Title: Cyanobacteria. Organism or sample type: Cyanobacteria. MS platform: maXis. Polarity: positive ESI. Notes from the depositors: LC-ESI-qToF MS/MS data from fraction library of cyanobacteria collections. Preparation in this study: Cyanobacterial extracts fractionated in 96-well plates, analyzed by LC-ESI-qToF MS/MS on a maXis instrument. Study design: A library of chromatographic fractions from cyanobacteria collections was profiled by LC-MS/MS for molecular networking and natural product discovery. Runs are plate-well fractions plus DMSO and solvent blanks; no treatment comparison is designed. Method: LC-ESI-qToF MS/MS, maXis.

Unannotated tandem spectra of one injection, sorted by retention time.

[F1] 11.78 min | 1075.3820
939.599[999] 940.606[592] 941.612[299] 226.955[137] 942.609[111] 683.364[94] 209.041[83] 684.363[83] 269.952[79] 801.608[74] 527.969[70] 577.267[70] 685.415[70] 701.374[70] 803.039[68] 665.013[64] 641.563[63] 504.932[61] 743.253[61] 261.171[60] 498.887[60] 614.478[60] 743.405[59] 895.405[59] 474.899[57] 583.908[57] 705.263[57] 181.128[56]

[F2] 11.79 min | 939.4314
683.360[999] 659.360[927] 522.596[704] 684.364[447] 660.369[335] 777.551[280] 313.271[259] 494.562[226] 685.381[210] 337.274[177] 778.551[173] 937.620[171] 936.649[160] 365.101[158] 521.316[153] 937.873[149] 935.522[143] 339.285[132] 495.568[125] 935.893[125] 347.098[121] 634.884[120] 935.619[118] 566.882[114] 594.522[114] 936.908[114] 497.308[109] 524.605[109]

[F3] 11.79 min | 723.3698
495.296[999] 685.429[515] 469.273[430] 497.309[330] 686.441[307] 652.343[242] 319.263[231] 287.203[211] 658.665[211] 301.136[200] 719.818[200] 510.351[196] 177.120[192] 307.157[192] 447.902[192] 638.331[192] 657.377[192] 171.121[188] 719.624[188] 298.225[184] 628.252[184] 311.257[181] 150.135[177] 226.942[177] 454.869[177] 241.062[173] 385.168[173] 442.314[173]

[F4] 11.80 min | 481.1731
441.296[999] 479.274[451] 442.297[428] 439.211[320] 133.085[297] 141.167[291] 479.356[285] 479.322[274] 217.071[257] 223.072[251] 413.203[251] 179.099[245] 413.274[240] 209.029[234] 234.036[228] 478.232[228] 333.864[223] 396.128[223] 243.139[217] 366.937[217] 122.093[205] 225.139[205] 478.387[205] 158.965[200] 228.231[200] 478.339[171] 479.183[171] 479.234[154]

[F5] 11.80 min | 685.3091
683.432[999] 98.035[109] 181.122[103] 625.483[96] 682.424[85] 681.410[84] 136.116[73] 622.763[71] 558.279[70] 193.039[68] 163.111[67] 183.137[67] 214.158[66] 620.610[64] 294.181[63] 311.292[61] 429.305[60] 226.212[59] 357.226[59] 625.552[59] 403.361[57] 595.538[57] 151.110[56] 257.094[56] 273.185[56] 336.144[56] 435.262[56] 626.480[56]

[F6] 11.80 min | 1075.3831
939.598[999] 940.603[475] 941.608[275] 942.605[92] 1072.803[79] 665.423[71] 339.245[62] 181.117[60] 1006.631[60] 165.092[59] 685.456[59] 994.483[59] 1073.721[57] 701.411[55] 158.089[54] 241.108[54] 243.956[54] 415.183[54] 643.338[52] 945.829[52] 1009.139[52] 265.965[51] 801.523[51] 460.859[49] 520.302[49] 226.948[48] 480.404[48] 592.391[48]

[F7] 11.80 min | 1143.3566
939.600[999] 940.604[314] 1097.562[290] 1140.780[177] 430.913[155] 941.598[141] 483.107[133] 699.355[124] 942.609[114] 939.494[106] 551.097[102] 158.959[98] 723.518[98] 962.629[96] 432.916[94] 270.979[92] 683.421[92] 723.178[92] 973.586[92] 683.367[90] 312.097[88] 641.276[88] 829.043[86] 337.861[84] 474.929[84] 615.574[84] 627.125[84] 177.128[82]

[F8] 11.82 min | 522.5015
270.315[999] 520.577[282] 271.311[256] 485.295[186] 519.563[174] 373.172[154] 385.909[154] 393.210[151] 467.210[142] 413.732[139] 495.261[139] 519.802[139] 437.219[136] 519.167[136] 520.351[134] 254.255[131] 478.912[131] 226.955[128] 442.313[128] 503.307[128] 232.971[125] 184.891[122] 257.089[122] 453.278[119] 240.265[116] 272.327[113] 404.908[113] 519.357[113]

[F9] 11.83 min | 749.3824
495.294[999] 496.302[495] 747.577[355] 745.834[346] 494.568[317] 746.844[317] 683.432[307] 427.196[288] 259.162[283] 226.953[274] 745.560[274] 381.129[264] 551.510[259] 746.439[259] 688.579[255] 453.231[250] 185.096[245] 742.866[235] 221.150[231] 173.070[226] 244.979[226] 706.636[226] 747.526[226] 137.135[221] 135.003[216] 412.996[211] 417.252[211] 745.510[207]

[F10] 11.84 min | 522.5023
270.311[999] 520.579[837] 268.299[371] 520.303[335] 485.282[323] 216.918[305] 321.160[305] 479.335[305] 113.130[287] 517.117[287] 458.932[281] 480.526[281] 271.318[275] 520.344[275] 205.081[263] 290.137[263] 298.349[263] 381.159[263] 442.121[263] 184.888[257] 385.179[257] 173.065[251] 272.320[251] 490.989[251] 177.056[245] 343.195[245] 463.241[245] 478.325[245]

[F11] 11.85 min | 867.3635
799.532[999] 800.532[435] 801.535[245] 497.308[203] 543.289[90] 802.544[70] 498.309[65] 821.508[60] 864.755[58] 822.511[50] 544.295[39] 537.293[39] 313.264[38] 281.058[36] 299.072[36] 563.452[34] 804.262[30] 521.302[27] 522.596[27] 864.669[24] 591.265[23] 865.749[22] 291.190[22] 864.578[22] 800.018[22] 322.202[20] 475.321[20] 800.909[20]

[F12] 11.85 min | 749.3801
495.287[999] 496.293[863] 747.550[564] 747.839[557] 381.138[544] 497.300[510] 746.846[503] 745.422[483] 746.596[442] 390.465[415] 683.444[415] 226.955[408] 745.546[394] 273.185[374] 456.223[374] 403.216[360] 264.273[347] 610.021[347] 103.036[340] 111.068[340] 314.265[340] 455.301[333] 577.261[326] 265.965[319] 644.433[319] 453.252[313] 684.457[313] 159.060[306]

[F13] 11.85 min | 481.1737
441.294[999] 160.048[435] 395.134[415] 242.286[396] 406.186[370] 436.978[350] 255.294[344] 254.281[337] 344.121[324] 294.310[318] 280.958[311] 478.279[305] 441.368[298] 478.181[298] 331.262[279] 442.304[279] 243.126[272] 479.240[272] 343.870[266] 318.889[259] 228.263[253] 245.097[253] 287.145[253] 342.127[247] 479.305[247] 133.087[227] 256.296[227] 439.431[227]

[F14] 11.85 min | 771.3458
768.515[999] 769.578[547] 769.718[492] 766.805[452] 769.464[444] 299.164[436] 227.954[428] 283.237[428] 360.165[428] 203.142[389] 543.261[389] 193.119[381] 430.911[381] 532.476[373] 301.225[365] 467.340[365] 635.358[365] 362.913[349] 769.422[349] 706.398[341] 357.139[333] 498.906[333] 766.678[333] 169.078[325] 497.496[325] 268.296[317] 203.113[309] 137.135[301]

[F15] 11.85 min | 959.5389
870.550[999] 825.530[837] 826.554[837] 957.638[733] 335.215[724] 591.263[724] 408.154[647] 703.478[609] 799.528[609] 661.539[599] 955.725[533] 145.078[495] 353.225[466] 350.194[457] 602.535[457] 887.632[447] 528.782[438] 617.249[438] 309.269[428] 379.243[428] 611.462[428] 956.675[428] 147.110[419] 170.078[419] 347.195[419] 311.293[409] 859.568[409] 281.115[400]

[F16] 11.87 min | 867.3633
799.532[999] 800.537[539] 497.306[202] 801.535[176] 543.288[90] 498.314[67] 821.513[54] 313.271[43] 544.300[39] 347.194[36] 802.544[34] 499.308[31] 822.523[28] 299.073[27] 537.302[26] 291.190[23] 259.081[21] 475.330[20]

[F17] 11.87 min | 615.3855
313.273[999] 314.276[504] 359.254[296] 285.221[271] 613.343[201] 597.479[147] 201.162[123] 267.214[105] 109.105[103] 187.148[103] 161.133[91] 598.488[90] 257.225[84] 239.232[83] 268.207[83] 315.283[79] 360.256[78] 200.153[73] 117.066[66] 129.056[64] 228.150[63] 286.222[61] 123.117[60] 95.088[59] 222.232[59] 259.284[58] 175.146[57] 311.925[57]

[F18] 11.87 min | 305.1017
305.104[999] 303.136[651] 299.967[619] 273.695[597] 249.180[521] 303.073[510] 303.108[434] 135.039[380]

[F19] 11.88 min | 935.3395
799.534[999] 800.537[583] 801.537[211] 497.306[186] 802.553[99] 799.395[73] 503.245[68] 653.314[66] 638.503[64] 543.284[60] 551.292[60] 313.280[58] 475.367[58] 172.119[56] 326.309[56] 499.362[55] 478.239[54] 534.249[54] 575.514[52] 684.365[52] 560.270[51] 659.351[50] 185.078[49] 537.310[49] 539.392[49] 624.288[49] 255.260[47] 497.362[47]

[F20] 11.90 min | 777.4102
313.273[999] 314.274[313] 285.217[222] 615.499[193] 521.313[183] 759.533[171] 359.255[130] 267.211[121] 741.528[120] 286.229[118] 616.494[114] 297.223[107] 171.118[99] 131.085[95] 475.325[93] 760.540[90] 761.536[83] 476.317[82] 775.443[82] 723.509[73] 763.629[71] 360.266[70] 239.182[66] 135.071[65] 163.073[65] 174.101[65] 175.108[64] 239.234[64]

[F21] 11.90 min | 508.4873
156.076[999] 508.486[982] 155.145[914] 421.246[898] 415.324[880] 254.280[847] 506.583[795] 505.282[779] 354.186[762] 270.311[745] 439.160[745] 199.098[728] 346.158[711] 506.510[694] 256.293[677] 327.197[677] 171.063[643] 282.314[643] 406.776[643] 506.309[643] 506.770[643] 425.167[610] 469.334[610] 371.168[593] 505.141[593] 505.546[525]

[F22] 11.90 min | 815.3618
538.379[999] 749.495[970] 812.662[912] 295.195[738] 689.844[738] 813.688[738] 181.082[709] 493.430[651] 722.557[637] 813.524[637] 531.394[622] 587.292[608] 495.572[593] 456.295[579] 813.441[564] 214.082[550] 633.484[550] 535.341[535] 631.482[535] 809.117[535] 438.302[507] 647.473[507] 811.713[492] 813.354[492] 750.525[449]

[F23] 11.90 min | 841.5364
585.447[999] 291.196[754] 313.271[672] 563.495[609] 839.521[578] 141.132[402] 841.548[383] 359.260[371] 586.446[352] 589.382[333] 349.174[327] 331.219[320] 247.201[295] 293.201[295] 839.802[295] 403.280[289] 189.136[283] 526.388[270] 728.608[264] 240.231[258] 639.261[258] 477.290[251] 839.643[251] 550.268[239] 588.464[239] 615.573[239] 839.589[239] 551.497[232]

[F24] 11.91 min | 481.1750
479.327[999] 325.159[796] 257.266[734] 400.245[640] 478.221[624] 441.300[593] 479.248[578] 333.762[562] 395.162[546] 478.349[515] 442.291[468]

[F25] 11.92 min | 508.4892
505.558[999] 251.165[922] 506.541[794] 284.335[781] 256.268[704] 472.749[692] 462.376[640] 217.103[627] 156.071[615] 243.129[602] 438.085[602] 276.778[576] 357.146[576] 505.253[576] 324.356[563] 505.316[563] 256.304[551] 441.293[551] 289.084[512] 270.315[500] 489.786[487] 506.349[487] 469.322[474] 506.300[474] 139.090[461] 313.272[461] 318.786[448] 493.788[448]

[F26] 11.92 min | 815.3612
749.517[999] 750.516[696] 813.561[400] 522.305[367] 393.195[342] 201.159[316] 248.128[309] 811.654[296] 811.422[284] 107.086[271] 112.085[271] 345.163[271] 423.294[271] 721.514[271] 771.551[271] 812.740[271] 717.500[264] 749.589[264] 163.073[258] 245.116[258] 672.354[258] 175.126[251] 446.378[251] 811.704[251] 419.459[238] 480.538[238] 321.249[232] 495.567[232]

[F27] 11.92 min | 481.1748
441.297[999] 243.049[788] 284.293[704] 257.930[675] 367.238[675] 459.301[605] 242.280[591] 479.300[591] 353.147[549] 445.416[549] 478.282[549] 242.255[534] 341.347[534] 442.298[521] 479.376[506] 479.221[479]

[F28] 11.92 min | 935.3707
799.531[999] 800.536[555] 801.540[181] 497.303[125] 534.260[103] 579.256[71] 668.274[68] 535.228[61] 802.536[61] 522.595[55] 452.218[51] 313.268[50] 667.262[49] 534.301[44] 503.242[42] 543.294[42] 498.310[41] 638.283[40] 507.263[39] 933.571[38] 657.307[37] 803.605[36] 544.301[36] 580.259[34] 803.561[33] 381.284[32] 762.678[32] 931.551[30]

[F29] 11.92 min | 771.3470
769.817[999] 215.140[982] 123.046[878] 330.263[878] 341.318[862] 158.963[844] 313.280[827] 419.165[827] 430.947[827] 767.531[827] 117.049[810] 509.331[810] 684.617[810] 503.309[792] 619.836[792] 226.946[775] 253.200[775] 416.209[775] 199.096[758] 544.263[758] 754.666[758] 281.101[741] 723.525[741] 173.131[724] 341.204[724] 600.788[724] 636.357[724] 769.677[724]

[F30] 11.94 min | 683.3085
681.517[999] 613.327[689] 336.147[554] 681.461[537] 95.086[520] 614.361[495] 324.990[479] 640.584[420] 219.175[411] 413.363[411] 331.091[403] 679.481[403] 680.561[395] 521.204[378] 653.485[369] 379.328[361] 200.105[353] 375.092[353] 571.329[353] 616.501[344] 668.201[344] 681.580[344] 122.103[336] 150.123[336] 367.260[336] 622.265[327] 268.107[311] 343.195[311]

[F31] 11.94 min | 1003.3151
799.530[999] 800.536[568] 957.488[225] 821.505[219] 497.307[196] 226.949[186] 822.521[175] 544.293[171] 958.481[170] 801.537[150] 347.191[149] 537.271[117] 543.312[110] 299.076[99] 939.594[99] 1000.841[95] 537.306[92] 815.524[92] 714.480[88] 1001.728[81] 145.099[77] 670.477[77] 209.130[75] 408.210[75] 146.999[69] 362.945[69] 575.322[69] 233.047[67]

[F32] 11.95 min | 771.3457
430.914[999] 362.932[780] 226.950[728] 769.613[640] 494.560[622] 498.913[614] 313.277[596] 495.270[534] 217.129[491] 768.640[473] 769.422[473] 593.305[465] 455.381[456] 525.383[456] 335.228[447] 342.300[447] 767.603[447] 736.983[430] 767.558[430] 764.415[420] 484.375[412] 496.599[394] 603.414[394] 273.230[385] 567.218[385] 768.602[385] 164.987[377] 195.997[377]

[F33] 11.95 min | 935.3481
799.532[999] 800.530[641] 801.537[200] 579.261[130] 497.304[68] 543.282[65] 498.317[64] 226.952[63] 544.309[59] 825.538[58] 503.197[51] 932.750[49] 494.564[48] 761.595[47] 873.543[46] 478.303[46] 651.676[45] 239.240[44] 504.246[44] 683.410[44] 341.311[43] 485.243[43] 364.197[42] 639.298[42] 531.227[42] 661.255[42] 933.828[42] 508.249[41]

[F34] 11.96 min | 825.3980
523.320[999] 524.323[338] 543.293[267] 823.765[216] 494.557[212] 822.600[177] 544.294[165] 185.040[155] 265.248[151] 226.950[146] 339.285[138] 822.702[130] 821.479[124] 823.592[114] 243.083[112] 567.360[110] 822.751[106] 349.200[102] 501.339[98] 150.140[94] 690.643[94] 201.167[90] 349.293[90] 389.267[90] 814.193[88] 120.987[86] 145.061[86] 313.265[86]

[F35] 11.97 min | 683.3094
613.337[999] 679.457[987] 604.407[950] 345.207[752] 458.222[703] 681.417[703] 150.130[641] 635.508[641] 122.092[617] 158.963[617] 185.115[580] 227.129[580] 297.287[568] 379.914[568] 501.395[555] 265.144[543] 646.607[543] 495.248[530] 601.281[530] 155.063[518] 241.175[518] 498.504[518] 597.314[518] 126.028[506] 461.734[506] 554.336[506] 614.369[506] 618.414[506]

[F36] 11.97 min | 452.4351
205.158[999] 329.172[983] 314.036[950] 315.127[770] 315.084[737] 197.971[704] 385.210[704] 450.247[688] 436.466[639] 450.752[639] 201.164[622] 413.267[606] 189.084[573] 431.273[573] 228.264[475]

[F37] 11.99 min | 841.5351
226.948[999] 291.196[957] 585.450[927] 586.448[400] 776.520[350] 839.579[328] 839.687[309] 413.251[290] 566.884[283] 702.854[279] 430.913[260] 775.531[260] 498.901[256] 839.485[230] 292.208[226] 563.505[226] 838.746[222] 405.253[219] 362.926[211] 838.541[211] 838.682[204] 567.276[200] 411.215[196] 837.487[196] 522.588[192] 122.095[188] 494.567[181] 529.419[181]

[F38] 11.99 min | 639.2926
569.314[999] 637.394[616] 226.949[597] 283.258[528] 637.348[490] 158.958[453] 401.931[446] 197.986[358] 129.988[346] 284.270[346] 285.284[346] 437.153[327] 574.560[327] 637.297[321] 637.527[321] 283.311[314] 310.313[314] 337.137[314] 597.463[308] 154.027[295] 570.320[295] 175.148[289] 311.292[289] 570.489[289] 428.934[283] 265.962[276] 576.479[270] 216.922[264]

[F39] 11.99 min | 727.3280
686.435[999] 362.927[625] 692.973[625] 685.430[597] 589.474[579] 725.446[579] 468.330[570] 590.485[551] 158.978[504] 252.875[495] 158.958[476] 221.124[457] 263.272[457] 495.572[457] 320.868[448] 720.014[439] 681.384[430] 294.178[420] 285.200[401] 642.627[401] 655.417[401] 602.898[392] 658.374[392] 335.229[383] 644.121[383] 226.953[374] 661.631[374] 204.105[364]

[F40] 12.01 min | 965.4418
709.370[999] 710.381[550] 826.846[408] 961.722[307] 825.548[303] 826.539[281] 962.728[258] 659.358[254] 523.607[239] 441.298[232] 800.536[224] 804.369[221] 886.370[221] 494.580[217] 867.813[213] 231.086[209] 227.954[198] 269.092[198] 605.283[198] 226.955[191] 320.868[191] 415.965[183] 173.081[180] 508.590[180] 533.588[180] 547.329[180] 655.222[180] 903.579[180]

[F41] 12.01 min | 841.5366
291.195[999] 226.951[890] 775.531[442] 585.447[433] 566.887[401] 702.861[395] 158.966[362] 586.449[333] 362.920[324] 839.567[301] 430.900[262] 771.481[256] 292.203[236] 837.731[168] 434.278[165] 612.358[165] 303.270[156] 839.506[156] 329.201[153] 277.019[150] 301.177[150] 772.493[150] 364.224[147] 636.863[147] 345.244[144] 551.520[138] 776.530[138] 420.319[136]

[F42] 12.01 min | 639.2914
569.310[999] 226.948[968] 637.364[741] 553.303[669] 602.296[587] 299.177[566] 287.155[556] 367.078[536] 608.730[515] 122.097[494] 199.093[494] 637.209[494] 201.156[484] 506.927[474] 572.335[463] 315.169[453] 399.887[453] 620.643[443] 436.940[432] 95.049[422] 227.120[422] 255.223[422] 371.153[422] 504.935[422] 135.115[412] 311.295[412] 533.409[412] 635.483[412]

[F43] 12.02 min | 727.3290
685.434[999] 158.963[796] 723.519[601] 687.440[568] 226.947[520] 590.490[520] 724.506[512] 306.219[495] 724.617[479] 179.149[463] 641.344[455] 243.042[431] 227.060[422] 357.120[422] 657.364[422] 485.480[414] 456.860[398] 586.385[390] 597.530[382] 134.999[365] 708.563[365] 724.580[365] 464.449[357] 589.855[357] 507.805[349] 591.485[349] 379.254[341] 518.338[341]

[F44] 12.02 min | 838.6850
226.949[999] 291.191[964] 585.451[926] 566.885[722] 702.863[669] 430.915[561] 771.483[427] 634.874[380] 294.956[369] 251.198[319] 551.489[288] 362.919[284] 586.444[284] 563.464[277] 498.893[254] 226.224[227] 125.019[204] 158.961[204] 154.126[196] 463.314[196] 410.126[188] 772.479[184] 224.211[181] 570.536[181] 673.923[177] 775.534[177] 771.883[173] 159.963[169]

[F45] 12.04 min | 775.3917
771.480[999] 772.491[688] 521.307[621] 495.293[582] 773.616[342] 313.266[333] 430.906[302] 356.292[275] 384.998[266] 773.487[262] 458.294[244] 494.565[244] 591.890[244] 216.929[240] 454.319[235] 272.139[226] 211.096[222] 375.334[213] 423.964[213] 668.854[213] 313.197[209] 433.295[209] 565.304[209] 369.085[204] 497.304[200] 590.472[200] 226.952[191] 523.328[191]

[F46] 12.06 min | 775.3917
772.483[999] 495.289[650] 771.484[650] 772.611[528] 521.303[443] 497.317[424] 773.492[377] 522.313[325] 337.274[321] 496.282[278] 773.573[278] 744.178[269] 444.387[254] 606.056[254] 442.271[240] 772.700[240] 226.952[236] 288.157[231] 180.026[226] 495.336[226] 338.281[217] 493.279[217] 215.090[212] 265.968[212] 404.907[212] 311.265[207] 352.920[207] 500.914[207]

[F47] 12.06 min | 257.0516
255.121[999] 254.204[702] 255.177[608] 173.086[594] 243.051[567] 167.102[500] 199.112[486] 212.063[473] 221.135[473]

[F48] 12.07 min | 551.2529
492.546[999] 481.262[761] 493.546[357] 548.599[335] 465.514[275] 265.971[266] 311.941[243] 202.074[234] 493.257[229] 548.368[215] 226.951[206] 122.092[202] 177.112[202] 199.092[202] 188.102[197] 304.195[197] 208.971[192] 221.108[192] 489.684[192] 505.359[192] 187.083[188] 265.945[183] 282.315[183] 296.334[183] 509.572[179] 548.439[174] 256.271[170] 399.206[170]

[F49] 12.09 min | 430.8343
226.951[999] 158.962[209] 429.313[199] 311.295[117] 412.248[99] 429.178[98] 421.916[92] 415.250[89] 428.376[85] 429.217[83] 362.926[80] 159.184[78] 228.953[76] 327.204[76] 347.177[75] 428.246[75] 333.202[73] 365.174[73] 391.102[69] 167.035[67] 125.130[64] 276.030[62]

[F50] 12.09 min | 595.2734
593.468[999] 525.279[777] 513.218[468] 158.967[434] 593.553[381] 593.359[362] 226.952[333] 289.275[299] 427.274[299] 529.332[299] 200.096[261] 303.145[241] 254.872[236] 527.306[236] 130.159[227] 243.940[222] 265.962[217] 528.851[217] 155.063[212] 254.281[212] 523.270[212] 569.206[212] 128.951[208] 284.817[208] 390.273[208] 466.518[208] 529.822[208] 297.082[203]

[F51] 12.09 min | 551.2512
492.549[999] 493.551[798] 549.356[637] 199.095[617] 482.269[590] 549.320[563] 494.560[529] 495.557[469] 282.312[463] 214.120[396] 520.581[396] 259.072[375] 265.975[362] 268.293[355] 448.281[335] 337.148[328] 226.284[322] 242.292[315] 503.257[295] 230.035[288] 519.812[288] 284.290[282] 226.943[275] 540.177[275] 452.279[268] 503.385[268] 141.056[261] 159.963[261]
